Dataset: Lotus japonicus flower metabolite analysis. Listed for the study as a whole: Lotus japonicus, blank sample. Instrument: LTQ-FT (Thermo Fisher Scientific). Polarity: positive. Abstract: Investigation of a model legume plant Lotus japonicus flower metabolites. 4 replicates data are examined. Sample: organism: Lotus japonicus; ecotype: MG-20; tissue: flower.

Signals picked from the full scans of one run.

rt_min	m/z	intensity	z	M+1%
40.53	951.134	8.8e3	-	-
40.53	981.170	4.0e3	-	-
40.55	1362.350	1.0e4	-	-
40.57	1141.244	7.2e3	-	-
40.59	1140.742	1.3e4	-	-
40.59	692.637	1.1e4	2	97
40.59	917.192	9.3e3	-	-
40.61	471.091	1.7e4	-	-
40.61	271.188	1.6e4	-	-
40.63	1345.320	1.6e4	-	-
40.63	305.571	1.1e4	-	-
40.68	300.204	1.8e4	-	-
40.68	854.374	4.9e3	-	-
40.69	563.178	9.2e3	-	-
40.72	665.284	7.3e3	-	-
40.72	472.093	2.2e3	-	-
40.74	577.120	6.0e3	-	-
40.77	463.124	5.0e3	-	-
40.80	294.259	3.0e3	-	-
40.80	266.229	1.6e3	-	-
40.86	388.254	3.6e3	-	-
40.88	493.135	1.3e4	-	-
40.90	256.175	1.3e4	-	-
40.91	294.259	3.0e3	-	-
40.97	285.056	1.7e4	-	-
40.99	324.207	2.3e3	-	-
41.00	667.300	6.3e3	1	37
41.02	471.091	1.4e4	-	-
41.02	451.114	4.6e3	-	-
41.03	914.239	1.1e4	-	-
41.03	919.193	8.9e3	-	-
41.05	256.175	1.3e4	-	-
41.06	343.176	7.9e3	-	-
41.07	344.227	1.3e4	-	-
41.08	360.202	2.4e3	-	-
41.09	250.209	1.4e4	-	-
41.10	256.176	9.3e3	-	-
41.10	372.259	4.1e3	-	-
41.11	536.235	6.8e3	-	-
41.11	324.208	1.9e3	-	-
41.12	642.205	9.6e3	-	-
41.12	625.178	7.1e3	-	-
41.12	253.220	1.3e3	-	-
41.14	665.283	2.5e3	-	-
41.19	787.211	1.1e4	1	41
41.19	612.194	7.2e3	-	-
41.19	595.167	5.0e3	-	-
41.21	388.255	2.3e3	-	-
41.24	239.149	1.3e3	-	-
41.26	565.119	2.1e3	-	-
41.30	652.225	1.3e4	1	32
41.31	240.182	1.6e4	-	-
41.31	635.199	3.4e3	-	-
41.35	553.287	7.5e3	-	-
41.35	294.259	3.1e3	-	-
41.37	570.313	1.6e4	1	25
41.37	667.300	7.4e3	1	40
41.37	575.269	3.0e3	-	-
41.41	465.103	4.4e3	-	-
41.41	253.220	1.4e3	-	-
41.44	541.215	3.6e3	-	-
41.44	466.107	1.5e3	-	-
41.46	261.131	1.6e3	-	-
41.50	388.255	3.0e3	-	-
41.50	700.282	3.4e3	-	-
41.57	372.260	5.6e3	-	-
41.57	392.288	1.9e3	-	-
41.61	629.232	1.5e4	1	25
41.61	612.205	8.4e3	-	-
41.61	494.333	4.8e3	-	-
41.62	980.422	7.3e3	-	-
41.64	624.230	4.0e3	-	-
41.64	963.394	3.8e3	-	-
41.66	981.423	2.5e3	-	-
41.67	570.313	3.1e3	-	-
41.75	378.249	2.1e3	-	-
41.78	718.388	9.4e3	1	29
41.78	701.360	4.2e3	-	-
41.78	208.163	2.8e3	-	-
41.82	570.240	1.4e4	-	-
41.82	698.325	7.2e3	-	-
41.84	768.331	4.9e3	-	-
41.84	820.384	3.4e3	-	-
41.85	803.355	2.5e3	-	-
41.91	253.220	1.4e4	-	-
41.91	261.130	9.6e3	-	-
41.93	229.141	6.3e3	-	-
41.96	453.307	4.0e3	-	-
41.96	256.176	3.0e3	-	-
41.97	280.248	2.6e3	-	-
41.98	442.084	1.1e4	-	-
42.00	854.217	1.7e4	1	49
42.00	859.172	1.4e4	1	42
42.01	718.388	7.9e3	-	-
42.01	701.361	6.8e3	-	-
42.01	270.053	5.2e3	-	-
42.01	287.055	2.5e3	-	-
42.03	372.260	2.5e3	-	-
42.06	1267.638	3.5e3	-	-
42.07	280.248	2.3e3	-	-
